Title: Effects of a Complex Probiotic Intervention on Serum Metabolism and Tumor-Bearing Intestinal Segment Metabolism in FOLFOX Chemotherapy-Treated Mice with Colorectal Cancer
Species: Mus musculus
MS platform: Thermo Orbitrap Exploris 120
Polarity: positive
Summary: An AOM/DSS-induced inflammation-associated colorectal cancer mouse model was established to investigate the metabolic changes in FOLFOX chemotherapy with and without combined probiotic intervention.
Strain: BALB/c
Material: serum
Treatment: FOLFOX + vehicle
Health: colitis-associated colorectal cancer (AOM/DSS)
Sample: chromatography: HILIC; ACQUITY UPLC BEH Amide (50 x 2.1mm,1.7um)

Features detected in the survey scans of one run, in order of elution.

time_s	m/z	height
80	203.081	3.6e5
80	472.342	3.3e5
80	686.201	1.9e5
80	985.071	1.9e5
80	338.341	1.7e5
80	552.559	1.6e5
80	809.750	1.2e5
81	450.358	3.9e5
81	455.392	3.5e5
81	442.389	2.5e5
81	875.569	2.4e5
81	809.589	2.3e5
81	774.599	1.8e5
81	290.002	1.6e5
81	796.585	1.4e5
81	711.134	1.3e5
81	126.055	1.3e5
81	80.948	9.4e4
82	1112.587	4.1e5
82	443.057	1.9e5
82	84.621	1.4e5
82	178.071	1.2e5
82	471.556	1.2e5
82	1037.077	2.0e5
82	871.575	1.6e5
82	979.412	1.5e5
82	908.743	1.5e5
82	666.055	1.3e5
82	980.744	1.3e5
83	89.849	9.6e5
83	1033.082	3.3e5
83	170.970	2.9e5
83	364.552	1.7e5
83	473.554	1.2e5
83	192.050	9.9e4
84	158.117	1.5e6
84	440.373	3.4e5
84	286.044	1.3e5
84	363.216	2.3e6
84	89.514	1.2e6
84	1117.580	2.8e5
84	910.074	1.6e5
84	1113.088	1.5e5
84	820.071	1.5e5
85	89.738	2.7e6
85	982.076	4.3e5
85	494.324	1.9e5
85	472.555	1.9e5
85	998.412	1.8e5
85	312.547	1.7e5
85	1115.080	1.5e5
85	730.068	8.8e4
86	452.373	6.2e5
86	183.051	5.6e5
86	426.372	3.1e5
86	713.566	2.0e5
86	927.075	1.6e5
86	438.378	1.2e5
86	774.561	1.1e5
86	226.082	9.0e5
86	86.175	2.6e5
86	341.072	1.7e5
86	204.086	1.5e5
86	736.575	1.4e5
86	86.287	1.3e5
87	426.387	2.8e5
87	154.168	2.6e5
87	808.718	2.1e5
87	1088.083	2.0e5
87	447.330	1.8e5
87	825.589	1.7e5
87	859.669	1.6e5
88	981.410	1.8e5
88	999.743	1.7e5
88	826.592	1.6e5
88	205.086	1.3e5
88	421.549	1.2e5
88	102.128	2.5e6
88	807.563	1.1e6
88	90.186	8.2e5
88	839.698	2.9e5
88	612.182	2.1e5
88	500.055	1.4e5
89	89.625	1.1e6
89	446.326	5.8e5
89	89.290	5.7e5
89	808.740	3.1e5
89	89.402	2.8e5
89	802.592	2.3e5
89	773.557	2.3e5
89	719.016	9.3e4
90	831.637	2.9e6
90	116.045	1.3e6
90	414.358	9.9e5
90	90.521	7.5e5
90	838.683	1.8e5
90	981.584	1.2e5
90	92.405	1.1e5
90	198.062	1.9e6
90	820.639	3.1e5
90	203.015	2.3e5
90	181.033	2.3e5
90	118.068	1.2e5
90	87.055	1.0e5
91	89.961	4.8e5
91	805.522	3.9e5
91	808.563	3.8e5
91	805.545	3.7e5
91	88.050	1.6e5
91	413.345	1.3e5
91	1038.075	9.3e4
92	90.410	2.3e6
92	78.399	1.0e6
92	791.604	5.1e5
92	176.078	4.2e5
92	801.588	3.8e5
92	873.577	1.8e5
92	420.311	1.4e5
92	997.747	1.4e5
92	628.499	1.2e5
92	187.225	1.1e5
92	166.072	2.6e6
92	89.849	2.5e6
92	821.652	4.3e5
92	828.705	2.8e5
92	400.307	2.0e5
92	1116.085	1.4e5
92	953.094	1.3e5
92	92.740	8.8e4
92	756.560	8.7e4
93	89.514	2.4e6
93	422.326	1.3e6
93	89.625	1.2e6
93	116.107	6.1e5
93	412.342	3.9e5
93	313.139	3.5e5
93	843.575	2.6e5
93	92.629	1.7e5
94	779.605	2.4e6
94	829.619	1.5e6
94	90.297	1.2e6
94	846.597	2.5e5
94	803.686	2.4e5
94	908.743	1.4e5
94	86.623	1.0e5
94	793.621	9.6e5
94	827.603	7.3e5
94	827.703	5.4e5
94	819.638	3.7e5
94	825.684	3.3e5
94	1189.097	1.4e5
94	92.852	1.2e5
94	80.948	1.1e5
95	271.092	8.6e5
95	978.084	3.1e5
95	849.625	2.9e5
95	876.570	1.5e5
95	356.262	1.2e5
95	784.688	1.1e5
96	90.410	3.1e6
96	102.128	3.0e6
96	90.521	1.6e6
96	78.511	9.1e5
96	100.076	1.5e5
96	90.186	2.7e6
96	90.297	1.3e6
96	81.066	1.3e6
96	78.175	1.0e6
96	817.703	4.3e5
96	464.386	4.1e5
96	90.633	3.7e5
96	705.672	3.3e5
96	792.610	3.0e5
96	88.964	1.3e5
96	301.139	1.3e5
96	87.519	9.4e4
97	78.399	2.9e6
97	87.295	8.8e5
97	87.407	3.9e5
97	89.962	3.1e5
97	812.595	1.9e5
97	1086.750	1.5e5
97	285.037	1.1e5
98	394.295	1.9e6
98	386.326	6.1e5
98	279.159	5.2e5
98	130.050	3.2e5
98	144.065	2.3e5
98	1036.078	1.9e5
98	78.287	9.8e5
98	130.065	6.7e5
98	384.311	2.4e5
98	102.055	2.3e5
98	580.361	1.6e5
98	712.569	1.5e5
99	81.290	2.7e6
100	168.032	1.1e6
100	731.399	2.2e5
100	302.088	1.0e6
100	240.071	9.2e5
100	139.050	4.9e5
100	984.073	3.9e5
101	194.081	3.0e6
101	771.638	2.6e6
101	797.653	1.9e6
101	78.063	1.8e6
101	87.071	9.2e5
101	83.957	8.6e5
101	84.292	6.3e5
101	84.068	4.3e5
102	769.561	3.1e6
102	751.574	2.6e6
102	767.542	1.7e6
102	80.842	1.5e6
102	773.652	1.4e6
102	84.181	1.4e6
102	392.279	9.9e5
102	741.590	9.0e5
102	769.617	8.2e5
102	720.602	7.5e5
102	80.618	7.2e5
102	128.070	3.7e5
102	82.623	3.4e5
102	151.061	3.3e5
102	82.847	3.1e5
102	743.534	3.1e6
102	81.064	1.4e6
102	298.114	1.3e6
102	81.513	1.3e6
102	358.295	8.1e5
102	739.575	7.7e5
102	438.320	4.6e5
102	434.339	2.9e5
103	79.733	1.5e6
103	827.659	1.3e6
103	1079.861	1.3e6
103	735.566	1.0e6
103	777.494	1.0e6
103	703.883	8.8e5
103	79.844	6.0e5
103	179.346	4.7e5
103	126.066	3.9e5
104	703.083	1.8e6
104	81.288	1.8e6
104	736.568	1.7e6
104	536.404	5.1e5
104	1066.353	2.6e6
104	76.730	2.2e6
104	721.542	1.5e6
104	808.581	1.3e6
104	713.558	7.5e5
104	285.188	5.6e5
104	82.504	4.1e5
105	724.548	2.0e6
105	596.345	1.9e6
105	176.019	1.8e6
105	75.061	1.7e6
105	744.534	1.2e6
105	80.618	1.1e6
105	175.891	7.7e5
105	100.051	4.9e5
105	175.766	4.9e5
105	80.729	4.8e5
106	1073.836	2.6e6
106	77.950	2.5e6
106	687.542	2.0e6
106	371.264	1.8e6
106	78.510	1.8e6
106	703.793	1.0e6
106	699.540	9.8e5
106	636.499	9.0e5
106	140.002	8.5e5
106	812.609	8.2e5
106	356.279	7.9e5
106	391.777	6.4e5
106	176.146	6.2e5
106	176.142	4.4e5
106	571.352	2.4e6
106	739.511	2.3e6
106	714.562	2.1e6
106	508.376	2.0e6
106	572.372	1.3e6
106	722.035	1.3e6
106	175.896	1.2e6
106	976.741	8.8e5
106	366.263	6.2e5
106	76.841	6.0e5
106	174.103	5.5e5
106	175.391	4.2e5
107	76.730	2.7e6
107	711.542	2.1e6
107	622.479	1.1e6
107	283.172	8.0e5
107	625.456	4.4e5
108	1111.672	2.5e6
108	1135.669	1.7e6
108	1094.714	1.6e6
108	591.325	1.6e6
108	727.515	1.2e6
108	75.172	1.0e6
108	634.481	8.7e5
108	621.495	8.5e5
108	151.032	7.8e5
108	688.543	6.3e5
108	583.298	5.4e5
108	383.789	4.8e5
108	75.100	4.6e5
108	75.061	2.6e6
108	102.128	2.2e6
108	632.946	1.3e6
108	494.360	1.3e6
108	122.071	7.3e5
108	438.321	6.4e5
108	121.301	6.1e5
108	100.039	5.6e5
108	582.420	5.1e5
108	122.081	4.0e5
109	342.264	2.8e6
109	1131.827	2.7e6
109	673.526	2.6e6
109	116.415	2.4e6
109	661.527	1.8e6
109	116.527	1.3e6
109	108.055	1.1e6
109	697.523	1.0e6
109	131.093	8.8e5
109	630.447	8.7e5
109	1129.812	7.6e5
109	565.329	6.1e5
109	560.312	2.5e6
109	831.694	2.4e6
109	1003.711	1.9e6
109	115.967	1.2e6
109	622.339	7.8e5
109	116.191	7.2e5
109	130.061	6.8e5
109	90.091	3.3e5
110	829.678	2.8e6
110	647.511	2.7e6
110	1049.660	2.3e6
110	1103.797	1.9e6
110	1029.686	1.7e6
110	1032.703	8.7e5
110	827.662	8.3e5
110	600.400	7.6e5
110	1198.908	7.5e5
110	1101.781	7.4e5
110	532.337	7.1e5
110	116.079	6.8e5
110	83.060	6.1e5
110	604.432	5.7e5
110	592.433	5.1e5
110	328.247	4.8e5
110	114.091	3.5e5
111	113.301	2.9e6
111	140.002	2.4e6
111	975.678	1.7e6
111	529.330	1.3e6
111	749.444	1.1e6
111	158.012	9.1e5
111	596.371	7.6e5
111	803.662	6.0e5
111	340.247	5.1e5
111	1048.662	4.9e5
111	747.430	2.8e6
111	112.853	2.4e6
111	1075.763	2.1e6
111	566.416	1.9e6
111	228.098	1.7e6
111	1045.623	1.5e6
111	184.077	1.4e6
111	112.964	1.3e6
111	1037.655	1.3e6
111	165.051	6.4e5
111	385.275	5.8e5
111	1099.766	5.5e5
111	602.415	5.4e5
111	274.274	3.9e5
111	97.039	3.6e5
112	110.298	3.2e6
112	1013.654	2.7e6
112	997.624	2.2e6
112	989.657	1.5e6
112	1077.688	1.4e6
112	594.486	1.3e6
112	124.086	1.3e6
112	554.391	1.0e6
112	619.479	9.8e5
112	598.388	9.6e5
112	110.409	9.5e5
112	86.096	8.1e5
112	515.813	6.0e5
112	130.086	5.8e5
112	124.337	3.9e5
113	497.294	2.3e6
113	479.331	1.6e6
113	464.312	1.5e6
113	594.308	1.5e6
113	181.028	1.4e6
113	1062.661	1.3e6
